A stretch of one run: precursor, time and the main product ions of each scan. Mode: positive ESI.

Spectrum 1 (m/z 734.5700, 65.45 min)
strong (>30%): 184.0182
medium (5-30%): 184.9408 463.3653 701.6203 717.6589 719.6208
weak (<5%): 406.3332 481.3479 593.7362 716.7300

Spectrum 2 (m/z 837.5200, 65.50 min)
strong (>30%): 445.4739 463.4861 652.5797 778.6552
medium (5-30%): 184.0254 537.6191 563.6108 564.5866 565.5430 566.6329 651.5789 777.6480 819.9630 820.6848

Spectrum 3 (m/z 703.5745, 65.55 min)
strong (>30%): 184.0147
medium (5-30%): 364.2356 365.2632 685.5908
weak (<5%): 184.9416 339.3114 340.2950

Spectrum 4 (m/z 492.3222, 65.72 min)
strong (>30%): 475.3333
medium (5-30%): 436.3230 474.3182 483.4858
weak (<5%): 435.3832 476.1873

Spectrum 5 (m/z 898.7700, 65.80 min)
strong (>30%): 881.8040
medium (5-30%): 549.5264 550.5253 551.5338 576.5416 577.5380 598.5436 599.5247 624.5328 625.5454 626.5624 627.5555 652.5798 653.5730

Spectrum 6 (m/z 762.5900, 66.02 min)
strong (>30%): 184.0337 577.5585
medium (5-30%): 185.0119 186.0235 762.5964
weak (<5%): 621.6232 744.5498 745.5828

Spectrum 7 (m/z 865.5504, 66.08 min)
strong (>30%): 473.5397 491.5286
medium (5-30%): 340.0011 806.7933 847.6257 848.5118
weak (<5%): 509.3359 780.6914 783.6199

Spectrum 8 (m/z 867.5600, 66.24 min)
strong (>30%): 473.5231 474.5146 475.5369 491.5209 492.5357 493.5394
medium (5-30%): 339.9692 340.9836 341.9663 782.6306 849.2458 850.3925
weak (<5%): 807.6590 808.7238

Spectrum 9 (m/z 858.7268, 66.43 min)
strong (>30%): 184.0211 537.5424 841.7899
medium (5-30%): 283.0091 549.5192 563.5338 573.5535 577.5753 585.5101 589.5976 599.6035 601.5316 673.5522 717.7261

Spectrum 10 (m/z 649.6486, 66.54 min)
strong (>30%): 169.1181 183.1164 211.2097 225.1966 239.2512 253.3061 297.2927 337.3636 339.2819 367.2894 375.3766 393.3888 631.6673 632.5679

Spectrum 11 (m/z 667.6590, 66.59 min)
strong (>30%): 543.4571 544.6140 649.6484 667.6655
medium (5-30%): 244.1047 283.1743 284.2944 309.3556 311.2887 611.4538 637.4872 650.4684 658.8559 659.5204

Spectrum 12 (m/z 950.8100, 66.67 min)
strong (>30%): 603.6105 604.5983 605.5918 933.8610
medium (5-30%): 649.5391 650.5715 651.5933
weak (<5%): 293.2051 294.2015 311.2076 312.2429 339.2523 340.2926 915.8311

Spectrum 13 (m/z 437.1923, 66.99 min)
strong (>30%): 402.4379 419.3579 420.3405
medium (5-30%): 177.0669 210.1264 301.1606 323.1454 363.3081 377.2938 380.2982 381.2268 401.3507 418.4923 428.2009

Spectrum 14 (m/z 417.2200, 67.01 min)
strong (>30%): 119.0579 120.0322
medium (5-30%): 121.0239 126.9882 279.0810 296.0780 297.1158 399.2082
weak (<5%): 128.0056 133.0368 134.0386 278.0943 281.1503 295.1065

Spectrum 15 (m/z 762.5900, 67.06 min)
strong (>30%): 184.0392
medium (5-30%): 185.0246 186.0171 577.5718
weak (<5%): 621.5286

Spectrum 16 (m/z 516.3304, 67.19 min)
strong (>30%): 460.2401 498.4314 499.4162
medium (5-30%): 209.1367 355.3805 373.4152 380.0037 415.2189 417.6883 431.0152 457.3147 473.2967 488.4399 507.1049

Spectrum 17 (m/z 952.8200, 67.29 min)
strong (>30%): 653.5881 935.8640
medium (5-30%): 603.5840 604.5803 605.5773 651.6080 652.6041
weak (<5%): 917.8622 936.8730

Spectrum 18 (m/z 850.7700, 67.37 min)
strong (>30%): 549.5623 550.5597 551.5496 577.5806 604.6091 605.6146
medium (5-30%): 575.5827 576.5858 578.5865 579.5870 603.6007 832.8704 833.8156
weak (<5%): 552.4713

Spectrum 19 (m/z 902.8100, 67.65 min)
strong (>30%): 602.5588 603.5591 605.5720 885.8304
medium (5-30%): 601.5748 604.5585 867.8046 885.2102
weak (<5%): 577.5842 578.5466 579.5494 628.5719 630.6378 631.6929

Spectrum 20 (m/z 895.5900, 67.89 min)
strong (>30%): 501.5882 503.5510 519.5591 520.5701 521.5971
medium (5-30%): 339.9567 502.6141 565.4846 612.5629 613.5633 635.6362 810.7755 877.8147 878.7056

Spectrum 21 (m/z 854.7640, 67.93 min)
strong (>30%): 509.5342 571.5308 597.5452 598.5336 599.5516
medium (5-30%): 569.4998 572.5076 573.5352 574.5674 575.5444 600.5518 609.5538 625.5762 837.7891

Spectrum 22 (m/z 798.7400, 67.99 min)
strong (>30%): 524.5196 525.5181 552.5511 553.5497
medium (5-30%): 496.4672 497.4766 523.5251 551.5448
weak (<5%): 459.2748 460.2924 495.4736 581.5806

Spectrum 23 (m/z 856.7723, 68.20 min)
strong (>30%): 509.5154 611.5887 839.8032
medium (5-30%): 535.5574 597.5333 599.5258
weak (<5%): 313.2469 510.2050 583.5342

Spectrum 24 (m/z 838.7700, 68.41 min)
strong (>30%): 538.5436 539.5276 552.5472 553.5546 564.5448 565.5430 579.5720
medium (5-30%): 537.5134 550.5331 551.5277 563.5466 578.5645 593.5704 821.8168

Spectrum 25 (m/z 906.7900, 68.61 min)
strong (>30%): 604.5607 605.5732 606.5748 607.5908 625.5526 649.5394 650.6046 889.8593
medium (5-30%): 573.6287 574.5569 603.5536 622.5558 623.5201 888.8480

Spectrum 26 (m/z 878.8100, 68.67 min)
strong (>30%): 578.6082 579.5562 604.6080 605.5944
medium (5-30%): 577.6064 580.2133 603.6170 861.8486
weak (<5%): 550.5541 551.5631 633.6358

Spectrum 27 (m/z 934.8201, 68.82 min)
strong (>30%): 589.6129 651.7140 652.5788 674.5911 917.8801
medium (5-30%): 282.9796 624.5566 626.5988 629.5814 635.6506 648.7141 649.6730 653.4802 675.5726

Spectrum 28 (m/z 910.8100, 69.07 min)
strong (>30%): 650.5618 910.7972
medium (5-30%): 282.9580 313.2358 579.5620 580.5306 625.5505 626.5889 627.6169 628.6246 649.5351 653.6168 654.6547 892.9694

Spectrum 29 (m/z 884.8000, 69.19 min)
strong (>30%): 184.0729
medium (5-30%): 283.0178 842.5734
weak (<5%): 114.9014 132.1264 148.8501 621.4567 647.9402

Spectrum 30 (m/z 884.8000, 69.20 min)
strong (>30%): 538.5701 539.5717 867.8467
medium (5-30%): 282.9688 535.6230 537.5987 563.6688 600.7125 601.5662 610.5925 611.6000 625.6597 626.6098 627.5981

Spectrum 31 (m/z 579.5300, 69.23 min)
strong (>30%): 239.1715 240.2369 265.2664 266.2190 267.2108
medium (5-30%): 123.0462 137.0759 151.1189 241.2505 248.1747 249.2697 314.3398 505.5466 571.0723

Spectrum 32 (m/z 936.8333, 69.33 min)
strong (>30%): 589.6009 591.6734 651.6417 676.6184 919.8712
medium (5-30%): 283.0180 628.6693 637.5977 652.5778 653.6843 654.6794 663.7765 677.6586 918.9410

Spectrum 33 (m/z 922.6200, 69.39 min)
strong (>30%): 530.6226 548.5745 640.5979
medium (5-30%): 340.0169 529.6790 547.6274 577.5616 612.6716 625.6586 626.5584 639.6796 905.6154
weak (<5%): 623.7410 654.6468

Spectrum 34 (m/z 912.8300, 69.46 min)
strong (>30%): 283.0326 627.5789 628.6287 630.6847 652.5854 894.8202 895.8430 912.8231
medium (5-30%): 605.6595 606.7097 629.6909 651.5906 655.7325 656.6968

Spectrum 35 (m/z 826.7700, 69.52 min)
strong (>30%): 552.5666 553.5178
medium (5-30%): 523.5259 524.5325 525.5270 551.5793 580.5786 581.5804
weak (<5%): 554.2272 579.5703 627.5972

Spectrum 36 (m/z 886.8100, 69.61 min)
strong (>30%): 869.8544
medium (5-30%): 282.9744 537.5853 538.5803 539.5667 612.6406 613.6068 626.6926 627.5845 868.8439
weak (<5%): 589.6833 605.5583 630.6946 886.8091

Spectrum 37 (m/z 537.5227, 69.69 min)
strong (>30%): 225.2017 281.2229 520.1858
medium (5-30%): 127.1416 141.0823 155.1236 169.1208 239.2229 282.2337 297.2479 307.3423 504.2367 519.3499 521.1470

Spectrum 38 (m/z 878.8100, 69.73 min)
strong (>30%): 577.5551 578.5777 579.5756 581.5897 604.5785 605.6040
medium (5-30%): 575.5522 576.5524 580.5764 591.6277 603.5895 606.6801 607.6042 861.8657

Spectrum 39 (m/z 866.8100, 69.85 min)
strong (>30%): 564.5558 565.5574 566.5755 567.5815 578.5804 579.5793 592.5918 593.5961
medium (5-30%): 552.5571 553.5462 580.5734 581.5906 591.5919 849.8455

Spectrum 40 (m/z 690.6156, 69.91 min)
strong (>30%): 184.0131
medium (5-30%): 185.0375 549.5519 655.4669 672.7735 673.6669 675.5491 682.2136
weak (<5%): 369.4255 395.3293 516.3694 562.1329 627.9122 662.6520

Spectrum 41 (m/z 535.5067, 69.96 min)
strong (>30%): 281.2077 289.2621 307.3741 503.0857 519.0716
medium (5-30%): 135.1181 155.1604 219.2766 225.2084 237.2327 255.3204 263.2437 517.6042 526.8966

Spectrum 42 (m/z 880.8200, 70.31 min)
strong (>30%): 578.5892 579.5911 580.5826 581.5867 606.6199 607.5884
medium (5-30%): 551.5836 552.5636 553.5635 577.6152 605.6229 863.8592
weak (<5%): 608.3127 635.6417

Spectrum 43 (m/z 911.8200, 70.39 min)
strong (>30%): 283.0182 629.5386
medium (5-30%): 168.7894 250.0967 287.2333 343.7426 523.3309 583.2049 605.5377 606.5519 607.5602 626.5187 627.5244 628.5381

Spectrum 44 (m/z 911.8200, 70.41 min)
strong (>30%): 283.0103 626.6020 627.5787 628.5897 629.6063 651.6323
medium (5-30%): 287.2046 566.6758 606.6614 607.6912 625.7129 654.7260 893.7109 894.7809

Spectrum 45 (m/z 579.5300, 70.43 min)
strong (>30%): 239.2036 267.2532
medium (5-30%): 123.0832 137.0880 151.0952 165.1801 221.2130 240.1552 249.2299 265.2369 266.2309 323.3591
weak (<5%): 139.0980 322.2810

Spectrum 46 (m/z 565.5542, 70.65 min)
strong (>30%): 309.3063 565.5531
medium (5-30%): 141.1526 169.1746 183.2301 225.1438 239.2782 253.3131 281.2334 297.2922 325.3618 341.3117 547.5629 548.3724

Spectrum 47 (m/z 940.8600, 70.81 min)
strong (>30%): 656.6794 922.7562 923.8493
medium (5-30%): 579.6201 580.6981 592.6413 593.5753 606.6494 608.5967 627.5644 655.6865 657.6009 659.6690 684.7095

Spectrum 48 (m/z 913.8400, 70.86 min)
strong (>30%): 629.6475 653.5830 895.8845 896.8990
medium (5-30%): 282.9736 289.1662 341.3074 555.6469 565.7693 566.7206 579.6206 607.7020 631.5923 657.7041

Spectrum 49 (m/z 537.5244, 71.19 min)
strong (>30%): 225.2052 281.2093 520.0380
medium (5-30%): 99.0954 127.1711 141.0772 155.1298 169.1255 183.1241 239.2172 263.2800 297.2536 504.1031 521.1683

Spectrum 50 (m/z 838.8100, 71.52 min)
strong (>30%): 551.5637 565.5921 653.7243
medium (5-30%): 236.0692 537.5478 538.5369 539.5876 563.6576 564.6307 567.6920 579.6551 780.7621 821.0008 821.9174

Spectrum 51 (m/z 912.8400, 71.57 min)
strong (>30%): 627.5943 628.6072 630.6334 656.6432
medium (5-30%): 283.0762 574.6197 599.6157 600.6391 601.6097 602.5679 606.5978 629.6292 652.6782 655.6573

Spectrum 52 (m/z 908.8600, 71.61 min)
strong (>30%): 606.6271 607.6203 609.6343 635.6599
medium (5-30%): 552.6351 578.5767 579.5743 580.6005 581.5981 605.6129 608.6213 633.6764 634.6478 891.9023

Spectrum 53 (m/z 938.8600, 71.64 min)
strong (>30%): 593.6738 626.5810 628.5602 654.6376 655.6732 656.6060 682.6241 921.9441
medium (5-30%): 600.6296 625.6180 627.6125 634.6152 653.6772 681.6298

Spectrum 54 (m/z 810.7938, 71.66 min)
strong (>30%): 184.0913 537.5475 551.6202
medium (5-30%): 523.4880 565.5734 625.5984 630.7520 648.7040 751.6776 752.7076 793.0929 793.8624
weak (<5%): 538.6885 627.7037

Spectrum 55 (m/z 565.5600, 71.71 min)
strong (>30%): 169.1423 183.1621 253.2508 281.3215 297.2574 309.3154
medium (5-30%): 141.0554 197.1837 225.2848 239.2867 291.3507 325.3372 547.5456 548.4332

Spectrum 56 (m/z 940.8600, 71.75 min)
strong (>30%): 594.6896 595.6893 922.7847 923.8945
medium (5-30%): 591.6648 593.6963 629.4850 639.7341 654.5875 655.5120 657.6707 680.6196 683.7169 856.0959

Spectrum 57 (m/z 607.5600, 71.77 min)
strong (>30%): 265.2270 266.2262 267.2480 551.3288
medium (5-30%): 137.1085 151.1077 239.1813 247.2437 249.2310 268.2525 295.2732 322.2701 323.2660 495.3717

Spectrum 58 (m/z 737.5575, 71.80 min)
strong (>30%): 263.2372 475.4102 601.6094 719.7568
medium (5-30%): 184.0796 265.3166 319.3577 583.5808 596.7438 613.6042 663.5403 706.3849 720.7077 728.2531

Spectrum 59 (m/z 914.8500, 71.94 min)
strong (>30%): 628.6134 629.6673 630.6663 631.6550
medium (5-30%): 283.0583 573.6373 600.7219 601.6523 604.6420 608.7434 632.7216 654.6837 658.6852 897.9377

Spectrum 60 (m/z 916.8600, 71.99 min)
strong (>30%): 603.7189 617.5967 619.6088 632.6275 633.7217 634.7586 656.7001 660.7534 898.9259 900.0533
medium (5-30%): 518.4930 631.6649 784.6760 834.9620

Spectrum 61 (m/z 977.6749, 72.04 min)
strong (>30%): 585.6536 603.7573
medium (5-30%): 340.0626 693.5656 695.6000 960.0062 960.9700
weak (<5%): 515.5496 611.3756 627.5781 630.6000 667.7809 678.7094 679.5435

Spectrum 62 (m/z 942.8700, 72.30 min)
strong (>30%): 925.8704
medium (5-30%): 335.2445 366.8798 565.5272 594.7304 595.5039 615.6774 622.7637 659.6071 667.6728 682.7725 786.6936 799.8281 924.8591

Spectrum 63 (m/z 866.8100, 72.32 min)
strong (>30%): 565.5639 579.5763 593.5836
medium (5-30%): 551.6312
weak (<5%): 566.3397 607.6081

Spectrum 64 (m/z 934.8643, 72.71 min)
strong (>30%): 551.5668 633.6599 635.6746 661.6779
medium (5-30%): 523.5322 549.5568 577.5984 579.5948 605.6119 607.6366 689.7113 917.9427
weak (<5%): 662.2849 663.7489

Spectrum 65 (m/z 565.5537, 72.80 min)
strong (>30%): 253.2601 281.3253 291.3227 309.3126
medium (5-30%): 141.1469 155.0964 183.2046 197.2128 211.2083 239.2159 297.3443 325.3681 547.4876 548.4637

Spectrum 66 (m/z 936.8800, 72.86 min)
strong (>30%): 578.5658 579.5615 606.6161 607.6074 634.6490 635.6563 636.6480 637.6624 662.6624 663.6793 919.8799
medium (5-30%): 550.5416 551.5261 552.5712

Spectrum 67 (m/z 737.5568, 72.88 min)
strong (>30%): 263.2883 423.4678 475.3076 663.5363 719.7078 728.6495
medium (5-30%): 371.3111 378.3519 473.2961 613.6439 681.6177 693.6685 701.8219 720.7806

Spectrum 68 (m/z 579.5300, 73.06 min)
strong (>30%): 239.1711 267.2169
medium (5-30%): 123.0521 137.0641 151.0594 165.1483 221.1459 249.2214 323.3344 571.1620
weak (<5%): 125.1643 266.3044 297.2614 561.6259

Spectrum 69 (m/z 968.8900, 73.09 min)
strong (>30%): 623.7351 641.5948 950.7667 951.9942
medium (5-30%): 503.5722 593.6288 639.2800 667.7719 687.7624 713.4595 819.6876 909.2960 922.9120 926.0504

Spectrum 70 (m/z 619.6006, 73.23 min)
strong (>30%): 345.3744 363.3602 391.4209 602.4904
medium (5-30%): 165.1186 205.1514 219.2800 247.2604 281.3300 297.3652 307.2455 337.3747 373.4228 601.4508

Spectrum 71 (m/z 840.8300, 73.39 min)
strong (>30%): 566.6262 567.6794 655.6705 823.7820
medium (5-30%): 236.0630 553.6417 565.7255 585.6824 654.7670 725.6397 755.7599 756.7010 782.6567 822.5644

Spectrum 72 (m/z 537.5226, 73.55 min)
strong (>30%): 281.2509 520.2371
medium (5-30%): 141.0600 155.1703 183.2256 225.2833 239.2143 263.2836 282.1520 297.3301 504.1310 505.2636 519.3617 521.2288

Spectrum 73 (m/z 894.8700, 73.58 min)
strong (>30%): 565.5597 593.5872 607.6489 621.6727
medium (5-30%): 551.5866 579.6621 594.6994 620.8352 635.7728 649.7617 877.9871
weak (<5%): 537.5607 564.7302 595.7270

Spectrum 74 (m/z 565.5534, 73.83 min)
strong (>30%): 169.2190 281.2627 291.3405 309.2732
medium (5-30%): 127.0959 141.0925 183.2008 197.1900 225.2425 239.2391 263.3086 297.3001 547.4766 548.4649

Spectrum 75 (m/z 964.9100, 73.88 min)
strong (>30%): 578.5718 579.5667 663.6978 664.6934 665.6948 690.7090 691.7031
medium (5-30%): 577.5750 580.5874 581.6675 607.6225 662.6765 689.7836 947.9413

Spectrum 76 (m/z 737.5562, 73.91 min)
strong (>30%): 263.3030 475.3614 663.4672 719.6412 720.5474
medium (5-30%): 184.0035 199.2476 369.4196 425.4463 457.4695 519.2599 591.6714 664.8217 702.4556

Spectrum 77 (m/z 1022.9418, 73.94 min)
strong (>30%): 1006.0417
medium (5-30%): 639.7779 675.8478 721.8492 736.0380 749.8890 1005.1187
weak (<5%): 313.3753 611.6841 653.6805 664.7511 665.9670 763.7809 765.8204

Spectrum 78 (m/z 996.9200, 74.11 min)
strong (>30%): 651.7559 979.0208 980.0533
medium (5-30%): 337.2679 549.4451 626.6605 649.7484 650.6559 711.4865 714.8871 722.8890 723.8759 737.8112 911.8770

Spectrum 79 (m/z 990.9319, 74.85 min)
strong (>30%): 577.5228 605.5776 689.6816 691.7007 717.7317
medium (5-30%): 579.5436 663.6964 973.9686
weak (<5%): 578.1400 606.2546 607.6026 745.8135

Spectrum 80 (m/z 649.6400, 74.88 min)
strong (>30%): 169.2158 239.3008 373.4445 374.4541 375.4487 631.7681
medium (5-30%): 183.1304 281.3316 348.4240 364.2997 619.9653 630.9281 632.6324 633.5864

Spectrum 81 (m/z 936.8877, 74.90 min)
strong (>30%): 551.5965 663.7078
medium (5-30%): 635.6863 691.8088
weak (<5%): 579.7051 676.6334 677.6728

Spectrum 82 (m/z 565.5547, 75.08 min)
strong (>30%): 291.2844 297.3173 309.3749 565.5469
medium (5-30%): 141.1046 155.0822 169.1159 183.1386 197.2450 239.2713 281.2950 341.3868 547.6042 548.4962

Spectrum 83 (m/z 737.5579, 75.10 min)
strong (>30%): 263.2956 475.4093 601.7062 663.4750 719.5812
medium (5-30%): 184.1405 185.1504 301.2545 364.3821 519.4285 613.5609 635.4172 660.6924 695.5565

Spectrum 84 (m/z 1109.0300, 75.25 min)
strong (>30%): 834.8256 835.8313
medium (5-30%): 833.9249

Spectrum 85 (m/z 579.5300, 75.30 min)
strong (>30%): 239.2237 267.2860 571.2261
medium (5-30%): 123.1377 137.0960 165.1646 240.1842 265.3080 313.3144 323.3948 453.3123 534.4465 561.5372 562.4564

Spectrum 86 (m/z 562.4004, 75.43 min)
strong (>30%): 544.5369 545.3920
medium (5-30%): 255.1740 311.2751 341.4044 390.1767 426.2081 487.2707 502.6073 505.9892 526.4146 534.3155 541.1940 553.9266

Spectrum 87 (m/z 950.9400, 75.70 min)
strong (>30%): 551.5259 565.6605 677.6881
medium (5-30%): 603.6953 605.6816 649.7189 651.7418 663.7751 691.6767 865.7300 933.9234
weak (<5%): 537.6048 620.6210 882.7249

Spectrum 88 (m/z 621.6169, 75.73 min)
strong (>30%): 141.1205 155.1937 169.2016 183.2004 197.1518 239.2454 253.2014 297.3154 309.2814 347.2945 603.5621 604.4648 621.6228
medium (5-30%): 577.5582

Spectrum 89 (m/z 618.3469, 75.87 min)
strong (>30%): 601.2777
medium (5-30%): 341.4079 342.2632 529.3853
weak (<5%): 335.3237 544.6760 574.3667 583.5363 602.0801

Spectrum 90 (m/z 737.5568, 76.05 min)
strong (>30%): 263.2384 475.4699 663.5715 719.8071
medium (5-30%): 265.1888 339.2605 401.2535 527.5448 601.6371 613.5430 628.8462 702.6769 718.9019 720.5169

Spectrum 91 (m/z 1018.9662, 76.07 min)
strong (>30%): 605.6038 717.7408 719.7487
medium (5-30%): 633.6505 661.6540 663.6696 689.6765 691.8244 745.8314 1002.0434
weak (<5%): 577.6635 635.6227 718.7261 720.3702

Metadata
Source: Homo sapiens
Acquired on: LTQ Orbitrap Velos
Preparation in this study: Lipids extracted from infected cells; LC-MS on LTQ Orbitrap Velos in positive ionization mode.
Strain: 2B4
Treatment: mock infection
Material: cells
Method: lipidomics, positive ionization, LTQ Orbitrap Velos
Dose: MOI 5
Time: 0 h post-infection
Data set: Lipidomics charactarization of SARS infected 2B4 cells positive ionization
